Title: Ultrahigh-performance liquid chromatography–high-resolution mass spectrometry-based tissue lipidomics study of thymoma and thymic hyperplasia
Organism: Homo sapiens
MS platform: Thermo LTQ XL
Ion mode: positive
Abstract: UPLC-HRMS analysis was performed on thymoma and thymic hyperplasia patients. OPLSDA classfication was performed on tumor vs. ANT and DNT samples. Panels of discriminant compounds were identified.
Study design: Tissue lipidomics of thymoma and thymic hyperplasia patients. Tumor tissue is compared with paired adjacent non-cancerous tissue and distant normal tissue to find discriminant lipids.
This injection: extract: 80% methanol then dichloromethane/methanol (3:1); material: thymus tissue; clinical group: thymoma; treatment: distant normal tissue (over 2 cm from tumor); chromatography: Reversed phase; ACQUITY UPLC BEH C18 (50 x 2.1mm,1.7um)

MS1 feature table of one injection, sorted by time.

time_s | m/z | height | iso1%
375 | 385.343 | 5.4e3 | -
375 | 385.363 | 4.2e3 | -
377 | 518.491 | 5.5e3 | -
378 | 732.521 | 4.4e3 | -
379 | 723.515 | 1.1e4 | -
379 | 782.639 | 9.5e3 | 50
379 | 782.496 | 7.5e3 | -
379 | 782.650 | 5.8e3 | 43
379 | 401.410 | 4.1e3 | -
380 | 782.600 | 3.0e4 | 50
380 | 424.450 | 1.8e4 | 26
380 | 782.516 | 9.7e3 | -
380 | 768.590 | 8.9e3 | -
380 | 296.259 | 4.4e3 | -
381 | 804.550 | 2.7e4 | 43
381 | 754.534 | 6.4e3 | -
381 | 174.055 | 5.0e3 | -
381 | 124.039 | 4.6e3 | -
382 | 722.511 | 2.5e4 | -
382 | 410.762 | 8.6e3 | -
382 | 195.645 | 7.5e3 | -
382 | 338.324 | 6.9e3 | -
382 | 866.523 | 4.7e3 | -
383 | 783.519 | 5.3e3 | -
383 | 236.114 | 4.2e3 | -
384 | 782.604 | 3.0e4 | 34
385 | 782.629 | 8.5e3 | -
385 | 790.536 | 8.4e3 | -
385 | 783.535 | 7.3e3 | -
385 | 808.620 | 6.9e3 | 50
385 | 820.524 | 4.2e3 | -
386 | 428.384 | 5.2e3 | -
386 | 732.595 | 4.8e3 | -
386 | 769.593 | 4.8e3 | -
386 | 966.203 | 4.7e3 | -
386 | 111.091 | 8.5e3 | -
386 | 199.968 | 6.9e3 | -
387 | 152.071 | 8.7e3 | -
387 | 830.565 | 6.4e3 | -
387 | 383.335 | 4.3e3 | -
387 | 118.122 | 4.0e3 | -
388 | 384.372 | 5.0e3 | -
389 | 429.392 | 6.6e3 | -
389 | 835.614 | 5.2e3 | -
390 | 790.572 | 3.5e4 | 46
390 | 485.466 | 5.9e3 | -
390 | 704.611 | 4.6e3 | -
391 | 708.510 | 1.7e4 | -
391 | 703.556 | 1.4e4 | -
391 | 429.420 | 6.5e3 | -
392 | 452.385 | 5.3e3 | -
392 | 728.559 | 4.2e3 | -
393 | 172.153 | 4.1e3 | -
394 | 231.116 | 6.3e3 | -
394 | 158.081 | 4.2e3 | -
395 | 724.528 | 4.2e4 | 45
396 | 384.337 | 1.4e4 | -
396 | 339.332 | 9.3e3 | -
396 | 759.075 | 6.9e3 | -
396 | 793.551 | 6.1e3 | -
397 | 836.542 | 4.9e4 | 50
397 | 758.478 | 3.6e4 | 43
397 | 760.602 | 1.7e4 | 37
397 | 758.326 | 1.1e4 | 103
397 | 758.901 | 1.1e4 | -
397 | 748.535 | 6.6e3 | -
397 | 172.064 | 5.2e3 | -
398 | 758.626 | 4.8e4 | 66
398 | 758.495 | 3.9e4 | 63
398 | 758.673 | 3.2e4 | 62
398 | 758.688 | 3.1e4 | 53
398 | 761.595 | 2.8e4 | -
398 | 758.418 | 2.3e4 | 87
398 | 769.554 | 2.1e4 | 112
398 | 338.331 | 1.2e4 | -
398 | 758.265 | 1.1e4 | 101
398 | 758.311 | 1.0e4 | 117
398 | 943.526 | 1.0e4 | -
398 | 846.542 | 9.4e3 | 67
398 | 758.949 | 8.8e3 | 120
398 | 759.098 | 6.6e3 | 192
398 | 752.543 | 6.4e3 | -
398 | 758.121 | 6.4e3 | 77
398 | 757.569 | 6.2e3 | -
398 | 283.839 | 5.0e3 | -
398 | 813.546 | 4.1e3 | -
399 | 834.599 | 5.0e4 | 54
399 | 189.645 | 3.4e4 | 15
399 | 777.541 | 2.8e4 | 83
399 | 198.097 | 2.6e4 | -
399 | 698.512 | 2.3e4 | 42
399 | 769.560 | 1.7e4 | 142
399 | 189.770 | 1.4e4 | -
399 | 1156.825 | 1.3e4 | 86
399 | 758.865 | 1.2e4 | 53
399 | 273.494 | 1.1e4 | -
399 | 429.423 | 1.1e4 | -
399 | 799.850 | 1.1e4 | -
399 | 759.714 | 1.0e4 | -
399 | 758.885 | 9.9e3 | 92
399 | 759.753 | 9.1e3 | -
399 | 759.231 | 6.4e3 | -
399 | 758.166 | 6.3e3 | -
399 | 764.676 | 6.2e3 | -
399 | 1158.837 | 5.9e3 | -
399 | 758.929 | 5.8e3 | 146
399 | 198.015 | 5.6e3 | -
399 | 198.178 | 5.5e3 | -
399 | 758.109 | 5.4e3 | -
399 | 811.536 | 5.2e3 | 54
399 | 910.509 | 4.7e3 | -
399 | 283.548 | 4.4e3 | -
399 | 792.380 | 4.2e3 | -
400 | 796.523 | 4.9e4 | 47
400 | 283.742 | 3.2e4 | -
400 | 874.536 | 2.5e4 | 51
400 | 199.964 | 1.9e4 | -
400 | 189.896 | 1.6e4 | -
400 | 1141.906 | 1.4e4 | 81
400 | 758.336 | 1.4e4 | 195
400 | 914.528 | 1.3e4 | -
400 | 758.370 | 1.3e4 | 174
400 | 826.543 | 1.1e4 | 66
400 | 223.149 | 8.5e3 | -
400 | 704.596 | 6.9e3 | -
400 | 758.190 | 6.8e3 | -
400 | 743.580 | 6.8e3 | -
400 | 1163.892 | 5.5e3 | -
401 | 398.762 | 2.9e4 | 36
401 | 760.553 | 2.2e4 | -
401 | 758.810 | 1.6e4 | 44
401 | 942.524 | 1.6e4 | -
401 | 778.544 | 1.5e4 | -
401 | 843.523 | 1.2e4 | -
401 | 429.428 | 1.2e4 | -
401 | 700.572 | 1.2e4 | 42
401 | 758.300 | 1.0e4 | 64
401 | 1148.834 | 1.0e4 | -
401 | 758.974 | 9.6e3 | 68
401 | 758.920 | 9.4e3 | 95
401 | 794.050 | 9.1e3 | -
401 | 758.213 | 9.1e3 | 71
401 | 758.829 | 8.7e3 | 87
401 | 759.139 | 8.2e3 | 191
401 | 762.594 | 7.6e3 | -
401 | 757.572 | 7.6e3 | -
401 | 758.285 | 7.2e3 | -
401 | 618.377 | 6.9e3 | -
401 | 758.178 | 6.6e3 | -
401 | 758.202 | 6.1e3 | -
401 | 241.556 | 5.7e3 | -
401 | 758.960 | 5.3e3 | -
401 | 315.500 | 4.8e3 | -
401 | 606.509 | 4.3e3 | -
402 | 758.511 | 4.3e4 | -
402 | 717.590 | 1.3e4 | -
402 | 758.874 | 9.6e3 | 64
402 | 761.005 | 9.4e3 | 45
402 | 758.237 | 8.7e3 | 65
402 | 758.277 | 8.5e3 | -
402 | 758.223 | 8.4e3 | -
402 | 758.854 | 8.1e3 | -
402 | 732.573 | 7.9e3 | -
402 | 758.153 | 7.5e3 | -
402 | 758.987 | 7.2e3 | 107
402 | 782.595 | 5.5e3 | -
403 | 759.536 | 3.7e4 | -
403 | 759.451 | 1.1e4 | -
403 | 758.838 | 1.1e4 | 77
403 | 759.730 | 1.0e4 | -
403 | 198.019 | 4.5e3 | -
404 | 842.520 | 2.2e4 | -
404 | 759.427 | 1.1e4 | -
404 | 1156.323 | 1.1e4 | -
404 | 742.576 | 9.9e3 | -
404 | 966.210 | 8.2e3 | -
404 | 822.539 | 7.7e3 | 53
404 | 759.040 | 6.7e3 | -
404 | 816.588 | 6.6e3 | -
404 | 723.517 | 6.3e3 | -
404 | 915.532 | 6.1e3 | -
404 | 141.113 | 6.0e3 | -
404 | 1172.832 | 5.6e3 | -
404 | 368.425 | 5.4e3 | -
404 | 339.337 | 4.8e3 | -
404 | 180.081 | 4.5e3 | -
404 | 806.566 | 3.8e4 | 36
404 | 758.712 | 2.3e4 | -
404 | 785.564 | 1.9e4 | -
404 | 199.968 | 1.8e4 | -
404 | 759.525 | 1.8e4 | 45
404 | 720.554 | 1.7e4 | 42
404 | 690.506 | 1.1e4 | -
404 | 196.149 | 7.4e3 | -
404 | 782.543 | 6.0e3 | -
404 | 241.554 | 5.4e3 | -
405 | 758.495 | 1.9e4 | -
405 | 785.550 | 8.6e3 | -
405 | 782.605 | 7.4e3 | -
405 | 280.264 | 6.5e3 | -
405 | 573.445 | 6.0e3 | -
406 | 790.550 | 1.4e4 | 58
406 | 784.515 | 8.6e3 | -
406 | 537.506 | 5.0e3 | -
407 | 784.608 | 4.7e4 | -
407 | 199.965 | 1.2e4 | -
407 | 784.521 | 1.1e4 | -
407 | 784.655 | 8.4e3 | -
407 | 788.597 | 7.7e3 | -
407 | 811.592 | 5.5e3 | -
407 | 385.342 | 5.4e3 | -
407 | 174.055 | 4.7e3 | -
408 | 758.527 | 3.2e4 | -
408 | 784.538 | 1.4e4 | 46
408 | 759.474 | 8.7e3 | -
408 | 119.089 | 5.5e3 | -
408 | 268.076 | 5.2e3 | -
408 | 868.537 | 5.2e3 | -
408 | 785.648 | 4.5e3 | -
408 | 193.974 | 4.4e3 | -
408 | 618.367 | 4.3e3 | -
408 | 198.015 | 4.1e3 | -
409 | 784.550 | 2.7e4 | 48
409 | 784.626 | 2.0e4 | 48
409 | 384.331 | 1.0e4 | -
409 | 522.595 | 7.7e3 | -
409 | 411.769 | 6.1e3 | -
409 | 488.393 | 4.1e3 | -
410 | 236.113 | 5.3e3 | -
411 | 854.573 | 1.8e4 | 39
411 | 758.433 | 7.2e3 | -
411 | 305.303 | 5.7e3 | -
411 | 429.376 | 5.1e3 | -
411 | 784.490 | 4.8e3 | -
411 | 213.005 | 4.8e3 | -
412 | 429.391 | 6.2e3 | -
412 | 385.339 | 6.0e3 | -
412 | 384.320 | 5.1e3 | -
412 | 146.081 | 4.4e3 | -
412 | 699.515 | 4.2e3 | -
412 | 925.510 | 4.0e3 | -
413 | 818.603 | 1.3e4 | -
413 | 706.610 | 6.5e3 | -
413 | 759.472 | 5.9e3 | -
413 | 637.479 | 4.6e3 | -
413 | 904.551 | 4.5e3 | -
414 | 632.524 | 5.5e4 | 27
414 | 660.554 | 6.9e3 | -
414 | 384.369 | 5.5e3 | -
414 | 429.366 | 5.3e3 | -
414 | 161.071 | 5.0e3 | -
414 | 134.986 | 4.9e3 | -
414 | 187.047 | 4.7e3 | -
414 | 113.070 | 4.1e3 | -
415 | 100.512 | 5.0e4 | -
415 | 209.154 | 4.6e3 | -
415 | 391.291 | 4.4e3 | -
415 | 429.373 | 4.3e3 | -
415 | 175.163 | 4.0e3 | -
416 | 100.623 | 1.8e4 | -
416 | 909.544 | 1.0e4 | 72
416 | 887.562 | 7.7e3 | 44
416 | 957.527 | 5.5e3 | 60
416 | 932.622 | 4.6e3 | 57
416 | 265.144 | 4.4e3 | -
416 | 174.128 | 4.3e3 | -
416 | 331.340 | 4.1e3 | -
417 | 819.606 | 6.8e3 | -
417 | 627.534 | 5.9e3 | -
418 | 880.590 | 4.0e4 | 56
418 | 445.400 | 4.8e3 | -
419 | 690.542 | 1.6e4 | 45
419 | 966.183 | 5.8e3 | -
419 | 799.841 | 5.7e3 | -
420 | 524.502 | 1.8e4 | 31
420 | 199.964 | 9.8e3 | -
420 | 136.061 | 4.6e3 | -
420 | 818.618 | 4.4e3 | -
420 | 138.091 | 4.3e3 | -
421 | 198.098 | 1.5e4 | -
421 | 759.629 | 6.1e3 | -
421 | 384.325 | 5.8e3 | -
422 | 429.424 | 8.0e3 | -
422 | 184.073 | 5.4e3 | -
422 | 703.593 | 5.0e3 | -
422 | 719.597 | 7.1e3 | -
422 | 384.323 | 5.2e3 | -
422 | 759.681 | 4.0e3 | -
423 | 769.693 | 5.0e3 | -
424 | 877.905 | 6.5e3 | -
424 | 273.494 | 6.1e3 | -
424 | 175.163 | 4.6e3 | -
425 | 762.527 | 5.1e4 | 39
425 | 198.095 | 1.6e4 | -
425 | 767.545 | 8.3e3 | -
425 | 338.326 | 7.4e3 | -
425 | 434.323 | 6.8e3 | -
425 | 878.908 | 6.4e3 | -
425 | 758.487 | 6.1e3 | -
425 | 886.580 | 5.0e3 | -
425 | 339.334 | 4.8e3 | -
425 | 161.071 | 4.5e3 | -
425 | 788.558 | 4.2e3 | -
426 | 774.542 | 4.3e4 | 46
426 | 388.393 | 5.1e3 | -
426 | 758.714 | 4.2e3 | -
427 | 799.873 | 5.2e3 | -
427 | 784.660 | 4.9e3 | -
427 | 784.644 | 4.3e3 | -
427 | 213.005 | 4.3e3 | -
428 | 716.557 | 3.1e4 | 44
428 | 784.557 | 2.0e4 | 37
429 | 384.357 | 2.1e4 | -
429 | 575.480 | 5.2e3 | -
430 | 198.096 | 1.4e4 | -
430 | 139.058 | 4.9e3 | -
430 | 966.168 | 4.5e3 | -
430 | 819.607 | 4.4e3 | -
431 | 784.564 | 1.9e4 | 31
431 | 384.335 | 1.8e4 | -
431 | 838.558 | 1.6e4 | 58
431 | 429.396 | 1.1e4 | -
431 | 784.536 | 5.5e3 | -
431 | 413.381 | 5.1e3 | -
431 | 754.618 | 4.9e3 | -
432 | 758.547 | 2.4e4 | -
432 | 384.337 | 1.7e4 | -
432 | 784.623 | 1.4e4 | 27
432 | 758.641 | 7.3e3 | -
432 | 385.359 | 5.2e3 | -
432 | 275.278 | 4.9e3 | -
432 | 385.363 | 4.7e3 | -
432 | 384.372 | 4.4e3 | -
433 | 199.967 | 8.4e3 | -
433 | 239.147 | 5.5e3 | -
434 | 198.099 | 1.3e4 | -
434 | 401.373 | 4.6e3 | -
434 | 630.418 | 4.3e3 | -
435 | 199.964 | 9.2e3 | -
435 | 160.181 | 7.4e3 | -
435 | 799.855 | 4.6e3 | -
435 | 112.050 | 4.4e3 | -
436 | 385.339 | 5.1e3 | -
437 | 796.584 | 5.3e4 | -
437 | 798.589 | 6.3e3 | -
437 | 692.557 | 6.2e3 | -
437 | 784.552 | 5.6e3 | -
437 | 128.070 | 4.6e3 | -
438 | 610.205 | 1.6e4 | -
438 | 457.399 | 7.7e3 | -
438 | 610.220 | 6.4e3 | 62
438 | 137.107 | 4.2e3 | -
439 | 199.968 | 9.6e3 | -
439 | 438.466 | 6.0e3 | -
440 | 797.586 | 1.7e4 | -
440 | 429.415 | 1.3e4 | -
440 | 611.208 | 1.1e4 | 27
440 | 611.162 | 1.1e4 | 51
440 | 429.392 | 7.6e3 | -
440 | 273.254 | 7.2e3 | -
440 | 758.519 | 5.5e3 | -
440 | 429.375 | 5.0e3 | -
440 | 611.228 | 5.0e3 | -
440 | 822.600 | 4.9e3 | -
440 | 966.182 | 4.2e3 | -
441 | 457.435 | 1.4e4 | -
441 | 638.213 | 9.2e3 | 49
443 | 436.341 | 1.7e4 | 29
443 | 199.965 | 7.9e3 | -
443 | 194.117 | 5.4e3 | -
445 | 568.565 | 8.7e3 | 50
445 | 338.335 | 7.1e3 | -
446 | 116.081 | 9.1e3 | -
446 | 810.523 | 9.0e3 | -
447 | 130.159 | 2.1e4 | -
447 | 198.101 | 1.3e4 | -
447 | 718.574 | 9.1e3 | 43
448 | 862.579 | 6.3e3 | -
448 | 826.487 | 4.6e3 | -
449 | 742.598 | 2.3e4 | 51
449 | 742.635 | 1.0e4 | -
449 | 742.510 | 9.0e3 | 52
449 | 384.323 | 6.6e3 | -
449 | 444.398 | 6.4e3 | -
449 | 123.091 | 6.3e3 | -
449 | 172.153 | 4.2e3 | -
449 | 768.556 | 4.1e3 | -
450 | 758.607 | 7.8e3 | -
450 | 384.372 | 7.6e3 | -
450 | 758.546 | 6.6e3 | -
450 | 787.604 | 4.6e3 | -
450 | 144.065 | 4.3e3 | -
451 | 764.556 | 1.6e4 | 39
451 | 791.551 | 8.3e3 | -
451 | 780.529 | 5.7e3 | -
451 | 875.533 | 5.5e3 | -
451 | 185.646 | 5.5e3 | -
451 | 797.606 | 5.0e3 | -
451 | 664.455 | 4.7e3 | -
451 | 603.511 | 4.3e3 | -
